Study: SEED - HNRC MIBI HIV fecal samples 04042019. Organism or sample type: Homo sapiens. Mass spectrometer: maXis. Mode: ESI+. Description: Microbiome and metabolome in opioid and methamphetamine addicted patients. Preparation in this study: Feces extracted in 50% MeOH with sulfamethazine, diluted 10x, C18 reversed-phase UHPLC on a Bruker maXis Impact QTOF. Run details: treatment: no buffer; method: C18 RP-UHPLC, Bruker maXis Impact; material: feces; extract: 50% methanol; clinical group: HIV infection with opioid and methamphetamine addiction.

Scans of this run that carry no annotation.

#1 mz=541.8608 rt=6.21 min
{"mass": [272.2303,90.0570,273.2324,183.1793,133.0889,89.0613,481.2809,525.3055,177.1188,166.0897,316.1918,539.3024,495.2705,254.2161], "ab": [100,59,18,16,12,9,8,7,5,5,4,4,4,3]}

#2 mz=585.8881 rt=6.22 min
{"mass": [316.1950,317.1982,133.0895,89.0628], "ab": [100,14,2,2]}

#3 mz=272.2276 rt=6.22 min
{"mass": [90.0563,95.0870,109.1027,81.0708,85.1021,71.0863,67.0554,123.1185,91.0590,183.1779], "ab": [100,30,12,8,5,4,3,2,2,2]}

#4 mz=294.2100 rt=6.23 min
{"mass": [294.2099,285.1988,266.1820,267.1863,112.0381,284.1941,223.1424,95.0886,270.1789,224.1467,241.1611,276.1993], "ab": [100,16,16,15,14,11,7,5,5,5,4,4]}

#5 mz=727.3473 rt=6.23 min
{"mass": [727.3472,627.4127,625.4069,626.4110,133.0878,277.2219,233.1956,177.1153,628.4136,647.4500,165.0932,121.0672,89.0606,147.0823], "ab": [100,5,3,2,2,2,1,1,1,1,1,1,1,1]}

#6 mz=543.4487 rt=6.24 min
{"mass": [272.2276,90.0563,273.2310,183.1778,91.0592,109.1028,95.0867,254.2165,184.1816], "ab": [100,91,18,14,4,4,3,2,2]}

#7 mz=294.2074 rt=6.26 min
{"mass": [294.2079,112.0377,284.1932,266.1813,285.1967,288.1855,224.1443,267.1858,242.1584,241.1500,244.1713,113.0395,91.0580], "ab": [100,25,14,13,8,7,4,4,4,3,3,3,3]}

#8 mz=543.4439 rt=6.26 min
{"mass": [272.2251,90.0555,273.2286,183.1762,109.1019,91.0586,95.0860,184.1797], "ab": [100,99,17,14,4,4,4,2]}

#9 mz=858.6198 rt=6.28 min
{"mass": [316.1869,317.1902,758.4769,757.4745,759.4796], "ab": [100,16,15,5,4]}

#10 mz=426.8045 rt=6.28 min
{"mass": [310.1692,284.1910,328.1798,302.2010,266.1795,90.0544,285.1919,259.1601,311.1715,267.1804,272.2209,223.1383,241.1470,303.2041], "ab": [100,95,91,81,77,58,21,16,16,15,12,12,10,10]}

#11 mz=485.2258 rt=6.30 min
{"mass": [434.2551,434.7560,485.2275,435.2560,316.1911,482.2076,233.0702,435.7619,482.7152,121.0646,331.1698,89.0579,350.1634,251.0782], "ab": [100,59,29,14,8,7,4,4,4,3,3,3,3,3]}

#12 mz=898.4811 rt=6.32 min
{"mass": [801.4966,802.4995,803.5087,133.0856,804.5023,233.1874,797.5352], "ab": [100,51,13,5,3,3,3]}

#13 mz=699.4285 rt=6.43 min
{"mass": [699.4258,294.8799], "ab": [100,4]}

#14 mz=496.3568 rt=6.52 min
{"mass": [184.0787,104.1090,493.3299,496.3572,185.0803,86.0975,125.0032,233.1967,133.0890,494.3322,313.2840,451.2481,121.0677,277.2231], "ab": [100,26,13,9,8,6,5,4,4,4,4,4,4,3]}

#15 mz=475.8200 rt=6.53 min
{"mass": [121.0684,233.1975,133.0892,89.0625,277.2268,451.2491,177.1163,407.2158,234.1989,149.1017,165.0961,363.1931,452.2534,144.0801], "ab": [100,66,62,42,39,39,35,32,30,23,22,19,16,14]}

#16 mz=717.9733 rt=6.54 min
{"mass": [714.4724,715.4749,133.0896,233.1970,89.0626,277.2264,177.1178,144.0813,451.2458,121.0684,407.2180,165.0953,166.0954,221.1461], "ab": [100,47,28,20,19,18,17,9,9,8,8,7,6,6]}

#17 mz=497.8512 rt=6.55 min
{"mass": [121.0725,133.0945,233.2055,89.0651,165.1016,177.1242,277.2345,407.2312,147.0900,451.2596,495.2891,363.2032,124.0883,102.0740], "ab": [100,80,73,62,32,32,32,30,29,26,20,14,14,13]}

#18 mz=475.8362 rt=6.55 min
{"mass": [121.0724,133.0944,233.2051,89.0650,165.1012,147.0896,177.1245,277.2345,407.2328,93.0754,451.2608,102.0740,124.0882,149.1050], "ab": [100,56,47,45,30,22,18,18,13,12,12,11,11,9]}

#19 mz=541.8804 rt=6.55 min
{"mass": [121.0723,133.0943,89.0650,233.2054,277.2347,177.1237,147.0898,165.1018,539.3824,102.0740,124.0881,407.2309,93.0755,73.0335], "ab": [100,95,75,73,36,33,32,31,28,28,23,15,15,13]}

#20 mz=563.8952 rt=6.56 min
{"mass": [133.0941,121.0725,89.0653,233.2048,277.2342,147.0901,177.1231,165.1014,124.0883,234.2087,102.0743,278.2383,80.0600,87.0489], "ab": [100,83,80,70,40,31,30,28,25,24,23,19,16,13]}

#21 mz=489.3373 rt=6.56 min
{"mass": [121.0722,133.0944,233.2050,89.0651,165.1014,277.2352,147.0897,407.2313,451.2609,177.1238,234.2092,363.2036,87.0498,102.0740], "ab": [100,68,64,59,31,30,30,25,24,23,14,14,13,13]}

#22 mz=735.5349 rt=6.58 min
{"mass": [277.2330,133.0934,233.2041,89.0646,177.1227,165.1007,121.0716,147.0889,278.2368,234.2077,259.2213,149.1046,321.2618,131.0777], "ab": [100,89,83,46,37,26,22,22,21,15,12,10,10,10]}

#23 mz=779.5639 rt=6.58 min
{"mass": [277.2330,133.0935,233.2041,89.0646,177.1227,165.1007,278.2363,121.0716,147.0890,234.2077,321.2617,259.2212,175.1071,131.0775], "ab": [100,95,78,46,42,24,21,20,20,14,14,13,13,12]}

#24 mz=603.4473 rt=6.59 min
{"mass": [233.2040,277.2329,133.0934,89.0646,121.0715,165.1006,147.0889,177.1229,278.2366,234.2074,149.1046,209.1296,259.2211,321.2612], "ab": [100,90,67,42,37,35,27,24,19,19,11,11,7,7]}

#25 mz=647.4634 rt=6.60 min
{"mass": [233.1993,277.2273,133.0907,89.0627,121.0691,165.0974,147.0859,177.1193,278.2308,234.2027,149.1016,209.1252,259.2159,87.0470], "ab": [100,94,74,49,34,31,28,26,19,18,12,9,8,8]}

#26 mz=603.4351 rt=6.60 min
{"mass": [233.1992,277.2273,133.0907,89.0628,121.0691,165.0973,147.0860,177.1194,278.2309,234.2026,149.1014,209.1251,259.2159,163.1178], "ab": [100,91,68,45,39,35,27,22,19,19,11,11,7,6]}

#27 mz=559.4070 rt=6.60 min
{"mass": [233.1992,277.2272,133.0907,121.0691,89.0628,165.0972,147.0859,234.2025,177.1196,278.2307,149.1015,209.1253,163.1181,259.2161], "ab": [100,78,56,47,41,39,29,19,17,16,11,10,6,5]}

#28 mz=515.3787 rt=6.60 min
{"mass": [233.1992,277.2272,121.0691,133.0907,165.0973,89.0627,147.0859,234.2025,278.2311,177.1208,209.1252,149.1016,403.2487,163.1181], "ab": [100,63,62,46,43,37,29,18,13,12,12,10,6,6]}

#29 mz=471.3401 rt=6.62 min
{"mass": [121.0663,233.1941,165.0935,277.2210,89.0609,133.0879,147.0826,234.1975,209.1203,149.0984,278.2247,359.2126,122.0699,93.0710], "ab": [100,97,51,50,43,40,34,19,12,12,11,10,10,9]}

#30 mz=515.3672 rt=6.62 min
{"mass": [233.1939,121.0664,277.2209,133.0878,165.0934,89.0607,147.0824,234.1975,278.2243,177.1165,149.0984,209.1204,135.0826,163.1140], "ab": [100,65,61,43,41,40,30,20,14,13,12,12,6,6]}
